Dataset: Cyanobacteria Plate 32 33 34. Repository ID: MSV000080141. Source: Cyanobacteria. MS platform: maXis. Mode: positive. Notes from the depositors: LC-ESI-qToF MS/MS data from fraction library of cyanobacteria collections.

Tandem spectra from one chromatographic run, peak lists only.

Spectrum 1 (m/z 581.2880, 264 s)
581.2888 100
394.2924 37
209.9833 17
194.1140 15
395.2958 8
348.2504 5
223.1680 4
210.9880 4
515.2632 3
276.1915 2
195.1143 2
396.2993 2
565.4591 1
463.1812 1
320.2244 1
128.0735 1
305.2609 1
469.2165 1
227.0333 1
579.2700 1
211.9832 1

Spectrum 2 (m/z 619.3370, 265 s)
619.3291 100
137.0453 65
221.1877 50
617.3235 25
315.1891 24
313.1759 24
136.0597 21
600.3440 21
179.1388 21
361.7147 20
239.0846 19
411.9752 18
190.0717 17
391.1205 17
437.3377 17
393.9720 16
513.2549 15
519.2424 15
540.0067 15
477.9842 15
239.1850 12
249.9838 11

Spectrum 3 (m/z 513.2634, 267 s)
511.2871 100
513.2643 19
467.2136 14
189.1634 9
280.2260 9
147.0758 9
188.0010 9
361.7083 8
259.2094 8
351.2572 6
411.1993 6
147.1180 5
241.1939 5

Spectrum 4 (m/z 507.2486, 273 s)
507.2485 100
223.9992 14
306.2429 9
223.1612 6
302.2066 3
300.2095 3
225.0031 3
307.2482 3
362.2083 3
487.2033 2
465.1677 2
266.2429 2
225.9937 2
213.0889 2
188.0001 2

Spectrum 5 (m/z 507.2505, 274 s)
507.2501 100
223.9983 20
306.2410 10
225.0017 4
266.2467 2
307.2420 2
308.2483 2
151.9773 2
300.2111 2
225.9982 2
187.9993 2
362.7096 1
223.1641 1
120.0222 1
307.2865 1
313.1902 1
405.1583 1
180.0025 1
302.2076 1
199.0770 1
162.0669 1

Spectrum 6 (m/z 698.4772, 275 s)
698.4778 100
290.2477 47
438.2802 27
662.4616 19
644.4470 17
198.0567 13
421.2480 12
215.0836 12
143.0648 12
645.4498 11
439.2775 9
663.4533 8
456.2893 7
241.0657 6
291.2511 6
207.1778 6
465.2568 5
680.4698 5
163.1517 5
422.2588 5
182.1000 5
626.4379 4
127.0862 4
181.0951 4
683.5043 4
440.2722 4
133.0147 4
258.0869 4
109.0998 4
203.2222 4
276.2321 4
308.2606 4
242.0614 4
464.2599 4
377.2547 3
189.1662 3

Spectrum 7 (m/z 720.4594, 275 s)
720.4564 100
676.4709 8
521.2915 7
433.2500 7
634.4423 7
520.2853 6
633.4250 5
677.4712 5
331.2217 5

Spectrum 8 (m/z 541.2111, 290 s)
541.2106 100
223.9977 35
282.2417 13
538.3087 11
264.2342 10
223.1696 8
539.3057 7
283.2480 6
304.2257 4
342.2068 4
503.2079 4
189.1703 3
505.2345 3
340.2072 3

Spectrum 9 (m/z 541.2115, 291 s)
541.2102 100
223.9978 59
282.2448 48
264.2325 14
225.9916 11
538.3040 10
283.2536 10
539.3094 9
539.2679 8
225.0050 7
340.2032 7
505.2236 6
304.2286 5
223.1671 5
503.2096 5
299.0764 4
302.2032 4

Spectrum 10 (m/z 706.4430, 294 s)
706.4440 100
662.4517 18
663.4602 9
620.4107 8
619.4087 8
664.4526 7
444.2646 5
419.2341 5
350.2139 5
333.2546 5
395.1987 5
524.2740 4
703.2281 4
397.1925 3
704.4231 3
428.2935 3
704.2275 3
644.4517 3
437.2462 3
462.2733 3
662.5469 3
678.4530 3
480.2866 3
420.2330 2
149.0932 2
351.2142 2
246.1280 2
421.2283 2
560.1653 2
481.2902 2
359.2165 2
391.2193 2
628.4601 2
665.4697 2
331.2288 2
662.7439 2

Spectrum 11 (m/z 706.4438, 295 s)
706.4442 100
662.4531 27
619.4082 12
663.4570 12
419.2303 8
703.2261 7
620.4157 6
428.2830 4
420.2357 4
664.4620 4
704.2362 4
444.2633 3
395.2263 3
704.4271 3
621.4155 3
678.4507 2
437.2438 2
445.2652 2
575.4335 2
333.2492 2
500.1442 2
350.2115 2
401.2243 2
429.2840 2
506.2597 2
480.2934 2
386.2731 2
463.2743 2
357.1468 2
462.2741 2
626.4335 2
421.2351 2
482.2750 2
391.2336 2
622.4146 2
646.4364 1

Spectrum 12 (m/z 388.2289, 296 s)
388.2301 100
136.9737 15
105.0703 13
166.0657 12
328.2012 9
310.2012 8
145.0997 6
140.0487 6
181.0930 6
188.0455 5

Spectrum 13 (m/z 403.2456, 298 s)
403.2459 100
309.1721 11
341.1436 5

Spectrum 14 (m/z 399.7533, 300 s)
296.2939 100
183.1847 28
297.2966 21
188.0541 19
170.1159 16
399.7514 15
239.1744 12
383.2409 12
383.7369 11
211.1776 9
190.0473 8
298.2977 8
205.0791 6
382.2596 6
154.1202 6
309.1731 6
355.1339 4
109.1040 4
239.2319 4
297.2109 4
138.0933 4

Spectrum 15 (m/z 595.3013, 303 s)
595.3026 100
394.2908 22
223.9982 17
593.3558 9
187.0516 4
349.2469 4
276.1937 4

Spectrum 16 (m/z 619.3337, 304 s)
619.3380 100
540.0073 31
133.1003 27
331.9516 26
137.0442 26
287.9513 26
131.0844 25
274.9336 24
361.2271 24
373.9625 24
455.9935 21
289.9391 20
291.9356 20
331.1934 20
477.9886 19
617.2412 19
317.2168 19
541.0232 16
169.0857 16

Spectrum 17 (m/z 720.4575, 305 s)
720.4594 100
635.4630 23
676.4711 20
433.2419 13
636.4536 10
633.4236 10
520.2745 9
677.4775 9
678.4831 6
692.4585 5
365.2801 5

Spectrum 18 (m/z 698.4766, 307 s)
698.4754 100
421.2522 26
290.2472 24
407.2341 18
644.4396 17
662.4493 16
438.2755 13
201.0675 12
215.0797 12
464.2557 9
422.2476 9
424.2636 9
645.4467 9
353.2814 9
680.4629 9
276.2278 8
291.2453 8
167.0846 8
408.2328 7
663.4589 7
409.2277 7
109.0996 6
218.0956 6
224.1082 6
439.2769 6
665.4470 6
244.0768 6
184.0385 6
207.1786 6
683.4789 6
598.4557 6
626.4277 6
149.0698 5
227.0535 5
277.2366 5
137.1315 5

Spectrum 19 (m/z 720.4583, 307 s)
720.4576 100
635.4563 31
636.4658 10
676.4631 10
435.2795 9
433.2577 7
209.0759 6
434.2786 6
642.4777 6
520.2877 6
235.1122 5
693.4579 5
633.4276 4
445.2572 4
701.5536 4

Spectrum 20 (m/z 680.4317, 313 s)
201.0692 100
425.2486 92
407.2387 92
680.4244 80
424.2616 70
442.2712 63
630.4324 49
666.4435 47
227.0458 45
648.4423 41
294.2419 39
207.1764 34
450.2422 32
132.0108 30
460.2837 27
468.2474 26
260.1035 25
140.0550 23
105.0691 23
184.0432 22
423.2367 22
381.2515 21
244.0753 21
667.4478 20
276.2316 19
443.2584 18
466.2726 17
389.2289 17
215.0477 16
341.1178 15
179.1830 14
113.0759 14
314.1659 14
606.2006 14
133.1002 13
242.2151 13

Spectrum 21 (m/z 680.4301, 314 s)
201.0679 100
425.2485 82
407.2343 68
424.2568 61
630.4271 47
227.0470 45
680.4344 45
648.4532 44
339.2640 34
666.4476 34
132.0115 30
292.2306 30
269.1534 30
276.2324 30
243.0766 29
599.2687 28
442.2720 28
361.2278 27
286.0783 26
363.2074 22
113.0744 22
408.2447 19
207.1658 18
311.1034 18

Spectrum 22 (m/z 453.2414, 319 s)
197.0382 100
421.2132 54
422.2156 15
179.0260 11
198.0287 10
453.2416 9
241.0300 7
129.9963 6
199.0368 6
207.1721 6
423.2061 5
135.1182 5
91.0551 5
189.1617 4
109.1051 4
242.0280 4
111.0835 4

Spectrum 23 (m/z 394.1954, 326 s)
394.1962 100
99.0252 9
117.0687 9
140.0516 7
147.1143 6
148.1080 6
152.0520 5
169.1023 5
305.1750 5
131.0856 4
166.0663 4
159.1170 4
111.0270 4
139.0326 4
319.2242 4
362.1718 3
146.1029 3
313.1056 3
114.0296 3

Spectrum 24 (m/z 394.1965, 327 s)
394.1960 100
117.0682 7
152.0537 7
149.0203 5
166.0677 5
119.0264 5
137.0396 4
148.1152 4
111.0277 3
140.0524 3
188.0520 3
133.0881 3
139.0448 3
105.0715 3
146.0978 2
91.0539 2
159.1196 2
313.1411 2
113.0419 2

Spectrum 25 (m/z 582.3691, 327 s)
582.3675 100
199.0895 9
171.0654 4
254.1039 4
169.0833 4
259.1223 4
371.2086 4

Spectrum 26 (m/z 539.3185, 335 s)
539.3198 100
537.3368 38
536.3209 4

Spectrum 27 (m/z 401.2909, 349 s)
271.1528 100
383.2774 35
272.1584 16
384.2839 15
121.0660 11
209.1176 5
133.0855 5
233.1889 4
273.1562 4
165.0910 4
296.2969 4
277.2128 3
147.0816 3
127.0365 3
274.1728 3
177.1106 3
399.2202 3
145.1007 3
123.0609 3
322.2530 3
297.2933 3
293.1320 3
275.1432 2
103.0560 2
149.0953 2
122.0709 2
128.0583 2
111.1142 2

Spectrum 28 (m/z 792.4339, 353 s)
792.4327 100
549.2823 11
581.3138 8
672.4326 8
631.3947 5
515.3170 5
516.3258 4
430.7964 4

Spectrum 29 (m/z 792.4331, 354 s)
792.4322 100
549.2860 9
581.3046 7
582.3190 6
313.2702 5
550.2828 3
519.2842 3
789.4297 3

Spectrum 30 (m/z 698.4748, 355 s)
698.4755 100
407.2362 23
276.2315 23
201.0698 18
424.2567 18
227.0471 14
244.0776 12
408.2343 11
280.1429 11
696.3829 10
631.4255 9
648.4399 9
138.0353 9
167.0806 9
390.2117 8
630.4332 8
257.1006 8
309.2204 8
680.4720 6
228.0520 6
406.2568 6
650.4468 6
135.0803 6
450.2346 6
430.2675 6
443.2701 5
129.0454 5
466.2632 5
442.2709 5
184.0451 5
379.2482 5
132.0150 5

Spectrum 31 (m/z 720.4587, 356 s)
720.4573 100
676.4631 16
633.4210 9
433.2353 8
309.2221 7
364.2339 7
677.4691 7
442.3022 6
700.4225 6
205.1210 6
313.2773 5
678.4567 5
718.4728 5
640.4990 5

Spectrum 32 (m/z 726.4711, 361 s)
726.4702 100
407.2349 22
276.2323 15
648.4426 14
630.4261 14
201.0677 12
424.2613 9
207.1747 9
189.1626 8
442.2751 7
666.4488 7
408.2398 6
450.2417 6
649.4490 5
227.0465 5
426.2514 5
631.4272 4
451.2497 4
115.0901 4
335.2590 4
363.2501 4
379.2515 4
167.0797 4
667.4551 4
448.2691 3
184.0424 3
425.2452 3
277.2380 3
612.4160 3
244.0748 3
427.2563 3
279.1989 3
308.2109 3
423.2544 3
663.1804 3
215.0525 2

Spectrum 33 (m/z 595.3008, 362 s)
595.2983 100
565.2886 16
431.2394 7
169.1004 6
123.0784 6
141.0554 6
380.2151 6
566.2978 5
158.9930 5
159.0868 4
381.1916 4
225.1150 4
193.0875 4

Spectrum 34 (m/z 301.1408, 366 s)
301.1395 100
283.0294 11
266.9976 10
91.0542 8
299.0630 7
119.0866 7
281.0482 7
245.1559 6
143.0827 6
248.9869 5
219.1376 4
265.0221 4

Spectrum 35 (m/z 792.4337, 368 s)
792.4367 100
790.3653 26
515.3201 18
227.0475 14
549.2845 11
581.3135 11
516.3229 11
244.0736 10
533.1530 10
756.3511 9
774.3428 8
517.3116 7
207.1745 7
550.1665 7
548.1719 6
754.3450 6
315.2895 6
353.2282 5
140.0499 5
97.0648 5
434.2604 5
182.0455 5
432.2708 5
429.1551 4
113.0702 4
363.2067 4
757.3430 4
201.1602 4
313.2742 4
407.2423 4
314.0801 4
425.2363 4
446.1955 4
229.0734 4
242.0612 4
270.0521 4

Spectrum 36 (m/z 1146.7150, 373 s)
1146.7167 100
387.2682 11
388.2685 8
515.3152 7
700.4471 6
130.0871 5

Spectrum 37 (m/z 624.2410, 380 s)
497.1338 100
357.1045 73
311.0994 49
212.0301 46
624.2422 43
451.1301 35
498.1379 34
172.0793 26
352.0604 26
622.0289 23
479.1237 21
499.1308 16
195.0044 15
107.0498 14
141.0372 12
358.1086 11
312.1011 11
359.1017 10
452.1276 9
99.0260 9
238.0092 8
318.0699 8
453.1240 7
500.1358 7
214.0262 6
463.1395 6
313.0917 5
213.0323 5
109.1016 5
127.1108 4
313.2769 4
354.0607 4
196.0118 4
173.0821 4
218.0824 4
540.0129 4

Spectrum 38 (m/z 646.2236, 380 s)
502.1621 100
646.2225 68
503.1632 33
546.1515 21
504.1617 16
547.1561 9
363.0679 9
485.1381 6
519.1144 5
343.0779 5
599.2272 5
342.0685 4
644.4696 4
386.0607 4
548.1492 4
500.1463 4
499.1772 4
486.1327 3
263.9970 3
644.3726 3
105.0711 3
461.1365 3
405.0594 3
177.1626 3
377.0634 3
389.0832 3
344.0792 3
545.1685 3
376.0531 3
420.0601 3
521.1042 3
374.0637 3
549.1566 3
313.2758 3
473.1198 3
643.2007 3

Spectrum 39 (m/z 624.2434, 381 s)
497.1358 100
357.1055 75
212.0314 61
311.1004 49
624.2428 42
451.1302 30
498.1378 22
172.0788 21
352.0609 20
195.0047 15
499.1324 14
107.0494 13
358.1089 13
479.1255 13
141.0367 12
312.1006 10
452.1322 7
359.1030 7
213.0338 6
453.1275 6
99.0263 6
313.0959 5
353.0623 5
318.0736 5
214.0263 5
238.0097 4
480.1257 4
500.1349 3
354.0555 3
196.0103 3
337.0782 3
622.0289 3
197.0191 3
417.1411 2
339.0919 2
258.0352 2

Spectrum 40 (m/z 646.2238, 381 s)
502.1620 100
646.2250 72
503.1646 36
546.1528 33
504.1619 21
363.0680 15
547.1534 9
548.1476 9
545.1710 6
643.3627 6
644.3708 5
343.0769 5
499.1816 5
500.1469 4
486.1404 4
405.0620 4
263.9990 4
468.1692 3
473.1131 3
364.0711 3
501.1592 3
461.1357 3
376.0564 3
505.1617 3
305.9955 3
462.1399 3
599.2234 3
374.0521 3
420.0464 3
377.0692 3
386.0616 3
519.1207 3
342.0713 2
387.0688 2
518.1428 2
550.1659 2
